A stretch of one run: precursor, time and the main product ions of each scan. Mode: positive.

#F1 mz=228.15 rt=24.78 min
55.0531:59 91.0520:63 91.0546:76 93.0684:76 105.0689:100 105.0718:69 119.0833:89 119.0864:71 131.0819:62 143.0830:59 145.0985:57 165.0678:61 195.1160:56 222.1821:60

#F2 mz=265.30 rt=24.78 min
57.0691:61 67.0523:53 105.0674:84 119.0818:100 119.0848:93 131.0819:55 133.0987:59 143.0847:70 145.0968:57 157.1002:69 169.0963:53 169.1000:60 171.1141:68 256.2957:68

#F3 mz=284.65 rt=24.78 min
105.0703:55 107.0816:62 107.0845:68 119.0833:58 145.0968:50 157.0966:57 169.1000:99 181.1009:50 223.1415:53 223.1457:80 247.1459:71 271.1636:100 271.1683:85 271.1729:75

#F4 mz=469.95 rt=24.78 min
437.2293:25 438.1457:100 438.1516:76 438.1574:48 439.1513:22 439.1572:22 459.2643:22 463.2866:87 463.2926:83 463.3017:64 463.3108:29 464.2904:31 464.3025:28 464.3085:28

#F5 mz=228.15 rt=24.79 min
91.0533:62 93.0671:52 105.0675:100 107.0845:56 117.0681:50 119.0833:93 131.0835:62 133.1004:50 143.0847:51 157.0966:52 195.1140:62 222.1800:63 222.1842:72 222.1884:57

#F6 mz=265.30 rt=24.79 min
105.0689:87 107.0830:66 119.0818:93 131.0819:80 133.0971:72 143.0814:83 145.0968:100 157.0984:77 157.1019:72 169.0982:84 171.1123:69 171.1160:96 256.2934:67 256.3024:67

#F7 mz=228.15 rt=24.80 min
55.0520:61 77.0381:73 81.0683:72 91.0520:81 93.0684:67 105.0675:94 105.0703:98 119.0833:100 131.0819:62 133.1004:68 143.0830:69 145.1002:63 157.0984:72 222.1821:95

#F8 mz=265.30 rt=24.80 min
105.0660:59 105.0689:61 107.0830:64 119.0802:84 119.0833:93 131.0851:79 133.0971:69 133.1004:62 143.0814:100 145.0985:81 155.0831:62 157.0966:90 157.1002:88 159.1143:70

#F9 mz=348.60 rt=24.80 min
105.0675:68 107.0830:72 109.0987:70 119.0833:100 133.0971:86 145.0968:90 145.1002:67 157.1002:73 159.1143:84 159.1179:77 171.1141:69 173.0940:73 187.1087:77 333.2084:68

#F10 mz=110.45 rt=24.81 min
55.9337:67 57.9335:100 58.0640:68 59.0707:21 59.0728:22 59.9294:32 62.9265:33 62.9287:33 71.9282:55 72.9355:81 77.0381:22 81.9352:46 81.9377:47 91.0533:18

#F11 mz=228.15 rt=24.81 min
55.0531:73 77.0368:54 81.0670:52 91.0520:71 91.0547:58 93.0685:60 105.0660:100 105.0689:88 119.0833:98 131.0835:52 133.0988:54 143.0831:60 145.0986:53 222.1822:64

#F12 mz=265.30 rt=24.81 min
57.0681:83 81.0683:57 105.0660:80 107.0860:66 119.0833:100 121.0987:72 133.0988:78 143.0831:72 145.0969:78 157.0984:82 159.1126:65 171.1142:57 256.2935:55 256.3025:75

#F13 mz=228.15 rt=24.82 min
55.0531:67 67.0524:49 77.0368:61 91.0520:85 93.0698:52 105.0675:88 119.0818:87 119.0849:100 129.0677:60 131.0835:57 133.1004:50 143.0831:64 145.0969:49 222.1822:54

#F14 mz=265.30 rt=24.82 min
57.0691:55 105.0675:72 119.0849:99 131.0851:85 133.1004:56 143.0797:71 143.0831:85 145.0986:65 157.0967:100 157.1002:67 159.1126:59 171.1160:60 256.2935:65 256.3002:66

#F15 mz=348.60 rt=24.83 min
105.0689:70 107.0860:66 109.1002:59 119.0833:100 121.0987:68 131.0835:76 133.0988:76 145.0986:78 145.1020:63 157.0967:85 171.1160:75 173.0959:68 209.1333:65 327.2007:63

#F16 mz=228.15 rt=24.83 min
55.0531:59 77.0369:56 91.0520:61 93.0685:64 95.0837:51 105.0675:97 107.0816:55 119.0834:100 128.0601:51 129.0661:56 129.0693:59 131.0852:61 133.0988:65 145.0969:56

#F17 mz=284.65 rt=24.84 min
105.0675:69 107.0831:53 119.0834:86 133.0972:61 143.0831:54 145.0986:56 157.0967:58 159.1126:63 159.1162:75 171.1124:57 195.1102:51 271.1638:96 271.1684:100 271.1730:81

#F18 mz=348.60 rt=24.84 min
95.0824:44 107.0816:60 119.0834:100 121.0972:46 137.0965:52 145.0986:44 155.0814:48 157.0985:73 161.0915:64 169.0983:47 171.1124:48 173.0941:57 173.1310:44 209.1273:46

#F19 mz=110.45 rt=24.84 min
55.9337:75 57.9335:100 58.0640:72 59.0718:22 59.9294:42 62.9287:35 71.9283:69 72.9367:71 77.0369:21 81.9352:44 81.9378:46 89.9395:13 91.0534:22 91.0560:13

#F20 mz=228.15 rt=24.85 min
55.0531:59 77.0381:49 91.0507:53 91.0534:88 93.0685:45 105.0675:86 119.0834:100 129.0661:46 131.0852:59 133.1004:49 143.0814:52 143.0865:46 145.0986:55 157.0985:49

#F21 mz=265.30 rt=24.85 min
105.0689:93 119.0834:94 119.0864:76 131.0836:67 133.0988:88 143.0831:100 143.0865:76 145.0986:73 145.1020:83 157.0985:90 159.1144:81 171.1142:72 256.2980:81 256.3048:63

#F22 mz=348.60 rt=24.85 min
107.0816:63 107.0845:73 119.0849:100 121.0988:75 121.1019:70 133.0956:62 133.1004:70 145.0986:59 157.1003:70 159.1126:62 159.1162:66 169.0983:63 171.1160:61 183.1130:64

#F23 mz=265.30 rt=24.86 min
57.0691:54 105.0674:100 107.0830:55 119.0818:73 119.0848:81 133.0971:56 133.1003:53 143.0847:68 145.0985:72 157.0984:88 159.1125:57 171.1141:63 171.1178:64 256.2979:76

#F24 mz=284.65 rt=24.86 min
69.0699:59 105.0674:100 105.0703:53 107.0830:50 109.0987:54 119.0833:63 135.0755:58 145.0985:57 157.1001:56 171.1104:46 185.1321:53 199.1112:46 271.1613:49 271.1729:51

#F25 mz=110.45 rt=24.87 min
55.9336:69 56.9408:11 57.9335:100 58.0639:66 59.0717:22 59.9294:36 62.9275:37 65.0364:11 71.9282:59 72.9354:66 77.0368:14 81.9352:45 89.9381:16 91.0520:16

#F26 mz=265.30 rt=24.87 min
57.0691:58 105.0660:57 105.0689:68 119.0833:100 119.0863:63 131.0818:63 133.0987:67 143.0813:56 145.0968:57 145.1002:69 157.0966:87 157.1019:66 159.1161:62 256.2979:56

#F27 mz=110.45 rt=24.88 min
55.9336:69 56.9408:13 57.9335:100 58.0639:61 59.0717:24 59.9294:35 62.9264:33 64.9255:10 65.0375:10 71.9270:48 72.9366:67 77.0368:21 81.9364:46 91.0533:13

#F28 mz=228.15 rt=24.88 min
79.0534:61 81.0683:59 91.0533:100 93.0684:71 105.0674:100 107.0845:57 117.0666:54 119.0848:99 131.0835:67 133.0987:74 143.0830:63 145.0968:78 157.1002:67 159.1125:56

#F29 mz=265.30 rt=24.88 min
55.0520:57 105.0674:100 119.0833:89 131.0851:70 145.0985:72 145.1019:59 157.0966:80 157.1002:78 159.1125:57 159.1161:64 171.1141:59 256.3001:62 263.0757:68 263.0803:74

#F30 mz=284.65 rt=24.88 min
93.0671:59 105.0674:57 107.0816:100 119.0818:94 121.1018:68 133.0971:76 133.1004:58 143.0813:59 145.0985:64 147.1162:60 157.0966:64 171.1141:77 175.1094:83 183.1129:55

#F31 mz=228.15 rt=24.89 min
57.0680:51 91.0520:81 91.0546:58 93.0684:48 105.0674:93 107.0830:55 119.0833:100 129.0676:60 131.0819:54 131.0851:53 133.0987:61 143.0813:68 145.0985:75 155.0813:50

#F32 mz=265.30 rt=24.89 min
57.0680:61 105.0660:67 119.0802:62 119.0848:73 131.0851:64 133.0987:64 143.0847:63 145.0985:68 157.0984:100 171.1123:65 171.1159:79 256.2979:80 263.0780:84 263.0826:85

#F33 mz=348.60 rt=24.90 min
105.0689:51 107.0830:59 109.0972:52 119.0864:64 121.1002:59 133.0971:77 133.1020:55 135.0771:52 137.1277:100 137.1310:78 145.0985:57 145.1002:57 159.1161:57 291.0622:54

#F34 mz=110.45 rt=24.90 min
55.9337:67 56.9420:13 57.9336:100 58.0640:67 59.0718:20 59.9295:34 62.9276:33 65.0365:10 71.9283:65 72.9355:71 77.0369:16 81.9365:48 89.9396:12 91.0534:12

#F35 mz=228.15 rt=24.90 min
55.0542:56 77.0369:64 91.0534:87 105.0661:96 105.0704:100 117.0682:62 119.0819:94 119.0850:94 129.0678:62 131.0836:81 133.0973:58 143.0832:58 145.1004:70 155.0833:56

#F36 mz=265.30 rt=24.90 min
57.0691:56 105.0661:66 107.0817:62 119.0804:74 119.0834:68 131.0820:67 133.0989:58 143.0832:57 145.0970:67 157.0968:61 256.2959:73 256.3004:64 263.0760:87 263.0806:100

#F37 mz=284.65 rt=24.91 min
55.0521:45 105.0661:49 107.0831:47 119.0819:56 121.1004:42 133.0956:40 145.0970:74 145.1004:52 157.0986:46 159.1109:49 159.1145:58 185.0960:41 282.2703:58 282.2774:100

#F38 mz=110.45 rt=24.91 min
55.9337:62 56.9398:9 57.9336:100 58.0640:61 59.0718:21 59.9295:30 62.9287:28 64.9256:9 71.9283:61 72.9367:62 77.0357:11 81.9365:39 89.9383:10 91.0534:12

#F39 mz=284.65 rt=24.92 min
55.0531:65 79.0510:53 105.0661:69 107.0817:64 107.0860:50 119.0834:72 121.1004:76 123.0797:79 133.0973:67 145.0987:58 157.0986:74 159.1127:56 282.2727:92 282.2821:100

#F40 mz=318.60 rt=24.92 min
58.0608:48 58.0629:34 59.0675:40 70.0276:34 74.0874:44 74.0899:38 75.0962:100 76.1008:62 194.9103:16 196.9107:20 315.0453:61 315.0528:29 317.0395:67 317.0470:39

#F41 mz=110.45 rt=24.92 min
55.9336:65 56.9408:10 57.9335:100 58.0639:55 59.0717:25 59.9294:33 62.9286:29 65.0375:11 71.9282:62 72.9366:59 77.0368:16 81.9364:39 89.9395:11 91.0533:13

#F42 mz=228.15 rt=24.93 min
55.0530:49 77.0368:53 91.0533:66 105.0674:86 105.0703:75 107.0830:55 119.0833:100 129.0676:54 129.0708:50 131.0851:58 133.0987:55 143.0830:61 145.0968:60 145.1002:71

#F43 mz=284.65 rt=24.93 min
55.0520:91 69.0675:62 95.0837:65 105.0689:60 107.0830:79 119.0863:74 121.0987:59 131.0818:70 131.0851:100 133.0987:71 145.0985:81 171.1141:62 171.1177:60 282.2770:84

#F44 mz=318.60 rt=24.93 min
58.0607:51 59.0674:26 70.0275:60 74.0898:49 75.0949:100 76.1007:75 194.9120:15 194.9160:16 196.9104:14 196.9144:19 251.0745:14 315.0399:55 315.0449:56 317.0440:53

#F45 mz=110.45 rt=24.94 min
55.9336:65 56.9408:9 57.9346:100 58.0639:58 59.0728:23 59.9294:35 62.9275:34 64.9255:8 71.9282:57 72.9354:64 77.0380:16 81.9377:45 89.9395:14 91.0533:11

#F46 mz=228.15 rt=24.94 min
55.0530:56 57.0691:52 91.0533:76 105.0689:94 117.0681:51 119.0833:100 128.0600:54 129.0660:53 131.0835:51 131.0867:51 133.0987:64 143.0813:67 145.1019:55 159.1143:54

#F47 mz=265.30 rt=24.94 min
105.0689:49 107.0845:46 119.0817:52 128.0600:46 129.0692:45 131.0851:50 143.0813:58 143.0847:57 145.1019:59 157.0984:68 171.1177:54 256.2979:54 263.0780:100 263.0825:88

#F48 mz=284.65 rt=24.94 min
69.0687:65 105.0674:85 107.0816:78 107.0845:89 119.0833:93 119.0863:94 121.0971:84 131.0818:65 131.0867:86 143.0830:66 145.0985:100 157.0966:72 207.1119:64 282.2747:98

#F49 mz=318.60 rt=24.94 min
58.0618:40 59.0674:29 60.0729:15 70.0264:31 70.0287:36 74.0898:47 75.0949:100 76.1019:53 194.9140:17 196.9104:16 202.9868:14 251.0723:15 315.0449:60 317.0416:58

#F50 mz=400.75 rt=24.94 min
70.0264:57 70.0287:67 107.0830:39 109.0972:34 119.0817:47 123.0780:37 135.0755:35 145.0985:35 239.1428:34 315.0374:86 315.0424:90 317.0391:95 317.0440:100 319.0370:37

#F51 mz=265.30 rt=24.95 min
105.0673:80 105.0717:49 107.0829:47 119.0832:62 133.0986:53 143.0829:58 145.1001:63 155.0847:49 157.0983:51 157.1018:64 159.1142:63 171.1139:62 256.2976:74 263.0778:100

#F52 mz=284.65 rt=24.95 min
55.0540:73 69.0686:97 105.0673:99 107.0858:77 109.1001:74 119.0847:100 133.0986:96 133.1018:87 143.0846:88 145.1001:97 157.1000:83 159.1159:75 171.1158:70 173.0938:75

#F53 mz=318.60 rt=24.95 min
58.0607:44 59.0674:32 60.0740:13 70.0287:31 74.0897:42 75.0949:100 76.1019:67 194.9138:23 196.9103:18 251.0721:15 315.0447:62 315.0497:38 317.0388:45 317.0438:48

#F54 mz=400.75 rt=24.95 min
70.0275:54 109.0634:47 119.0832:46 121.0986:44 123.0763:55 133.1002:58 157.0965:46 159.1177:46 315.0372:96 315.0447:100 317.0388:88 387.2166:44 396.1352:48 399.2148:54

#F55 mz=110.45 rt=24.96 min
55.9336:71 56.9408:10 57.9345:100 58.0639:71 59.0717:20 59.9293:36 62.9286:36 71.9281:61 72.9354:66 77.0380:18 81.9364:47 89.9394:14 91.0519:19 91.0546:16

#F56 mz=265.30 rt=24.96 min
105.0688:89 119.0801:76 119.0832:82 131.0833:100 133.0986:74 143.0812:72 143.0846:74 145.0950:83 145.1001:86 157.0983:75 171.1139:82 256.2976:76 263.0778:84 263.0823:72

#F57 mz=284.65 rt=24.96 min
70.0369:66 81.0669:68 105.0688:79 107.0815:66 119.0817:79 129.0659:70 133.0986:70 143.0812:68 145.1001:100 157.0983:76 157.1053:76 159.1142:67 171.1139:82 213.1251:67

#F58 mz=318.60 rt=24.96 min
58.0618:38 59.0674:31 70.0275:31 74.0897:39 75.0949:100 76.1007:56 165.0442:17 194.9158:16 196.9103:15 196.9162:12 251.0721:11 315.0397:44 315.0447:63 317.0413:49

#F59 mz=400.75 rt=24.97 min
70.0275:65 109.1001:49 121.0986:58 121.1017:73 159.1142:51 163.1093:48 315.0372:75 315.0447:66 317.0363:80 317.0413:100 396.1324:57 396.1436:68 399.2091:56 399.2288:51

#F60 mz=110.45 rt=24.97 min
51.0214:10 55.9336:70 57.9335:100 58.0639:56 59.0717:21 59.9294:32 62.9275:36 65.0375:11 71.9282:58 72.9354:68 77.0380:16 81.9364:46 89.9381:11 91.0533:15

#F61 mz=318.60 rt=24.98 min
58.0607:50 59.0674:33 70.0275:32 74.0897:51 75.0949:100 76.1019:60 165.0461:47 194.9120:16 194.9159:20 196.9124:16 251.0722:13 289.0417:16 315.0448:55 317.0414:46

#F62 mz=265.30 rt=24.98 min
105.0674:100 107.0830:66 119.0817:65 119.0848:61 129.0676:62 143.0846:93 145.0968:64 155.0813:56 157.1001:90 159.1142:57 169.0999:59 171.1140:62 256.2955:65 256.3000:75

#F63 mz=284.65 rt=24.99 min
70.0369:100 70.0393:94 105.0659:96 107.0830:79 109.1001:92 119.0817:85 121.1002:84 125.0137:82 133.0954:70 133.0970:70 145.0984:73 157.0966:69 157.1018:79 171.1140:75

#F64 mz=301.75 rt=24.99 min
93.0697:61 105.0674:87 107.0844:94 131.0818:59 133.0987:72 145.0968:56 147.1144:54 157.0983:58 159.1125:55 171.1158:77 185.1301:100 222.1380:65 224.1387:75 224.1429:79

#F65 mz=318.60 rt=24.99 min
58.0596:36 58.0618:32 59.0674:22 70.0264:32 74.0885:40 75.0961:100 76.1007:57 165.0443:83 194.9159:20 303.1486:19 315.0374:42 315.0448:44 317.0389:40 317.0490:20

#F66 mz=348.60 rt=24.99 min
107.0815:67 107.0859:68 119.0802:66 119.0832:71 133.0970:83 137.1243:72 137.1276:93 145.0984:88 147.1144:68 157.0966:70 159.1142:73 289.0608:69 291.0572:74 328.3544:100

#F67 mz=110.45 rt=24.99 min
55.9336:56 57.9335:100 58.0640:60 59.0717:23 59.9283:33 62.9275:29 65.0364:12 71.9282:54 72.9366:60 77.0381:18 81.9364:37 89.9382:11 91.0520:19 91.0547:18

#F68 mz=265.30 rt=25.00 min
105.0675:90 117.0681:66 119.0848:80 129.0676:72 131.0819:75 133.1004:70 143.0830:100 145.0985:90 157.1002:89 159.1143:80 171.1123:81 185.1283:76 256.2934:77 256.3024:67

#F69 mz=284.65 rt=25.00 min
70.0393:100 105.0703:49 119.0802:49 119.0848:62 121.0616:46 131.0819:46 131.0851:57 133.0987:58 143.0847:46 145.0985:54 157.0984:75 159.1143:44 171.1141:64 282.2205:45

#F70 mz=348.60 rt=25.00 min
95.0837:58 119.0818:82 121.0987:69 137.1244:56 137.1277:100 157.0984:65 157.1019:49 171.1178:49 187.1087:49 291.0598:49 328.3470:50 328.3546:61 328.3622:49 333.1982:49

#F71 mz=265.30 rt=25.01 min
57.0691:55 105.0689:68 119.0833:63 129.0676:85 131.0835:54 133.0971:63 143.0830:100 145.0968:84 155.0831:68 157.0966:72 157.1019:68 159.1125:84 169.0963:55 169.1000:55

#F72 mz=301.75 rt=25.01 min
105.0660:65 107.0816:58 119.0833:78 133.0971:61 155.0848:60 157.0966:58 159.1125:65 222.1360:62 224.1367:76 224.1409:83 224.1451:100 239.1580:61 239.1646:65 239.1689:62

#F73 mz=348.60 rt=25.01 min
107.0845:60 109.1002:61 119.0818:100 119.0848:67 121.0971:63 121.1002:61 133.0971:90 143.0830:65 145.1019:65 147.1145:72 159.1125:58 187.1087:63 307.2126:65 328.3571:99

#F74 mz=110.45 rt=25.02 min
55.9336:59 56.9408:12 57.9335:100 58.0640:62 59.0717:17 59.9294:34 62.9287:26 65.0375:11 71.9282:52 72.9354:66 77.0368:20 81.9352:40 89.9382:12 91.0533:20

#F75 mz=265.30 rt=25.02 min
105.0675:72 119.0818:73 129.0692:57 131.0835:78 143.0847:73 145.1019:65 155.0814:63 157.0967:87 157.1002:100 159.1161:62 169.0982:77 171.1123:75 171.1160:61 256.2979:70

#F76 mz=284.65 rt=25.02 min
55.0156:67 55.0177:49 70.0393:70 95.0837:69 105.0675:63 107.0830:72 117.0681:49 119.0833:100 131.0819:53 131.0851:56 145.0985:51 157.0984:63 159.1126:72 171.1141:48

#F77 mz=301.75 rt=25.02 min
107.0845:62 119.0848:69 121.0972:54 133.0988:53 145.0968:55 145.1002:60 157.0967:69 157.1002:79 171.1104:49 222.1340:57 222.1382:69 224.1430:100 224.1493:70 239.1624:54

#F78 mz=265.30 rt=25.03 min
105.0689:81 119.0818:87 119.0848:91 129.0677:72 131.0835:70 133.0988:67 143.0847:100 145.0968:65 145.1002:73 157.0984:97 159.1143:86 169.0963:72 171.1160:68 256.3024:71

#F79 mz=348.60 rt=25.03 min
107.0830:80 109.1002:71 119.0818:72 119.0848:69 121.0987:68 133.0955:63 133.0988:61 143.0814:62 145.0985:100 157.1002:83 171.1141:66 183.1148:61 328.3546:70 328.3622:59

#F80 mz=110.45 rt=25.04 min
55.9336:57 57.9335:100 58.0639:47 59.0717:18 59.9294:27 62.9275:30 64.9255:9 65.0375:9 71.9282:53 72.9354:55 77.0368:13 81.9352:34 89.9395:10 91.0533:18

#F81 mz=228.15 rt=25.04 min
57.0691:11 77.0368:12 91.0533:16 93.0684:12 105.0674:17 107.0845:11 117.0681:13 119.0848:63 129.0676:11 131.0835:13 145.0985:16 173.1309:14 174.0520:100 176.0488:30

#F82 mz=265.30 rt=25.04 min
105.0689:61 119.0848:84 133.0971:77 141.0683:53 143.0830:66 143.0864:81 145.0985:69 157.0984:100 157.1019:78 159.1125:54 159.1178:53 169.0999:51 171.1159:53 173.0958:55

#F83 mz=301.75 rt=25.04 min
105.0689:73 107.0845:58 119.0818:76 119.0863:81 133.0987:72 143.0813:75 145.0985:100 157.0966:59 159.1125:59 171.1159:64 183.1166:82 207.1120:65 222.1360:62 224.1430:99

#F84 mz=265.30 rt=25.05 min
105.0660:79 105.0689:84 107.0830:76 119.0802:68 119.0833:62 131.0835:65 143.0813:100 145.0985:74 157.0984:79 169.0981:61 171.1159:57 183.1166:59 256.2956:56 256.3001:67

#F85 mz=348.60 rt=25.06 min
105.0689:59 107.0845:81 119.0802:72 119.0848:76 121.0987:61 131.0835:66 133.1003:100 145.0985:61 147.1162:64 149.0929:68 157.1001:65 159.1143:57 183.1128:62 197.1292:61

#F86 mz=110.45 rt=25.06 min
55.9336:55 56.9408:10 57.9335:100 58.0639:53 59.0717:20 59.9294:28 62.9275:31 65.0375:10 71.9282:49 72.9366:67 77.0368:20 81.9352:36 89.9381:10 91.0533:22

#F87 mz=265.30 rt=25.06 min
105.0674:83 107.0845:74 119.0802:67 119.0833:90 119.0863:75 131.0818:97 143.0847:100 145.0968:93 157.1019:81 159.1143:69 169.0999:76 171.1104:79 171.1159:99 256.3001:72

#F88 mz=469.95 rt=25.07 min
109.0987:33 145.0985:30 270.1358:29 438.1427:85 438.1486:100 438.1662:36 439.1424:31 439.1983:36 441.2219:31 443.1733:34 453.2429:30 455.2686:29 457.2207:48 461.2189:42

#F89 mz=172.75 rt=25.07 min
77.0380:14 91.0520:52 105.0689:31 115.0520:27 117.0681:62 119.0848:65 128.0600:38 129.0676:100 130.0728:17 130.0760:16 131.0835:20 143.0830:24 144.0907:24 145.0985:47

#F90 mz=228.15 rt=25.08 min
68.0238:6 79.0035:5 91.0533:7 96.0540:10 103.9995:8 105.0689:7 119.0848:20 132.0303:10 145.0968:6 145.1002:6 146.0216:7 173.1290:5 174.0539:100 176.0488:29

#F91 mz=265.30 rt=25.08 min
105.0689:88 119.0833:71 121.1002:50 133.0955:52 143.0830:73 145.0985:74 145.1019:52 155.0848:56 157.0966:62 157.1019:100 159.1143:63 169.0963:52 173.1309:55 256.2979:64

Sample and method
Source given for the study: Water
Study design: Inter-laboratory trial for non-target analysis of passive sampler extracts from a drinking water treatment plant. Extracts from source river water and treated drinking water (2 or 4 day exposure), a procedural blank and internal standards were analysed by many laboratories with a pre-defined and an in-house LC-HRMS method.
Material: drinking water passive sampler extract
Method: in-house method, reversed-phase LC-HRMS
